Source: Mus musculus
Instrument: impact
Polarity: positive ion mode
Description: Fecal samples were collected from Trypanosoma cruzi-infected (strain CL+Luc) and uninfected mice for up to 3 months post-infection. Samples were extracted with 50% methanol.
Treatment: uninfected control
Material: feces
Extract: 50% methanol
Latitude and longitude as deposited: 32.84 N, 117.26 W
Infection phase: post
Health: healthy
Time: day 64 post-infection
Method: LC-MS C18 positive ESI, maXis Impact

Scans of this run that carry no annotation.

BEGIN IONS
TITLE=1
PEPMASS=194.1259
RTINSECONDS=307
92.054 40
106.070 4
117.074 6
118.070 6
119.077 9
132.085 5
134.100 22
135.047 7
152.111 100
153.115 8
180.106 5
END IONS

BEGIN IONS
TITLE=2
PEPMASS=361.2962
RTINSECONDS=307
72.085 9
81.075 6
95.091 8
109.106 8
123.122 4
306.282 6
324.292 100
325.294 18
341.320 43
342.316 8
344.259 5
359.328 4
END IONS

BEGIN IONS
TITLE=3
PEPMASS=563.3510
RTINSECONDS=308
116.073 13
120.086 16
126.026 45
135.122 15
225.162 39
253.158 16
263.140 20
277.217 45
379.251 13
411.298 14
438.324 100
439.327 28
561.310 22
561.349 28
END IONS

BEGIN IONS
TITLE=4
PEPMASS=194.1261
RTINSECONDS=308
65.044 6
79.059 5
91.060 10
92.054 31
93.064 5
106.068 6
107.053 7
117.073 5
119.078 6
132.084 7
134.101 20
135.047 11
152.111 100
153.115 7
END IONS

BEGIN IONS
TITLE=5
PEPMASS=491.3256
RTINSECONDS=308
84.085 22
86.102 34
116.075 20
128.112 15
130.091 32
183.190 26
234.154 100
255.174 74
262.147 27
327.199 22
404.232 20
428.280 16
473.303 77
474.303 15
END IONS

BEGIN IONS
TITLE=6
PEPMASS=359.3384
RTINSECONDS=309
72.086 11
81.076 12
93.075 10
95.089 12
107.090 11
109.106 9
143.089 8
200.111 22
201.115 8
306.281 8
324.294 100
325.296 14
341.319 39
344.261 11
END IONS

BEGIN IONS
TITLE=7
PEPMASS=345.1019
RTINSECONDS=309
179.148 14
182.064 6
228.050 100
229.055 16
230.046 7
256.048 4
END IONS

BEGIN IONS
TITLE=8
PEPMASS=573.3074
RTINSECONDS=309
116.075 12
120.084 7
154.055 6
170.085 15
172.101 6
239.141 5
263.141 19
283.168 100
284.170 15
311.162 27
312.166 5
458.230 6
END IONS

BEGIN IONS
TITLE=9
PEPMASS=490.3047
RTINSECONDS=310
86.102 38
116.075 24
229.158 8
234.152 100
235.156 16
262.147 18
END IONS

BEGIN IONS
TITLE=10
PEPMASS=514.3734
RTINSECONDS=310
103.079 18
117.096 7
131.074 100
132.077 7
175.136 5
189.114 6
259.183 12
287.180 5
302.142 7
369.217 7
415.222 18
416.227 5
447.293 30
512.275 54
END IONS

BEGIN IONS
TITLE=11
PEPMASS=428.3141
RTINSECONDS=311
85.032 79
93.075 29
95.089 38
107.090 34
119.089 43
121.106 70
133.105 51
135.122 59
147.122 57
159.121 62
161.135 35
231.176 29
249.188 80
355.265 100
END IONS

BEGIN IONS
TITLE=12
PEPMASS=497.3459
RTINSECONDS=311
103.080 24
117.096 11
126.026 9
131.074 100
132.078 6
149.100 58
159.121 6
189.130 25
203.147 6
208.068 7
333.158 6
339.271 11
447.240 9
464.283 21
END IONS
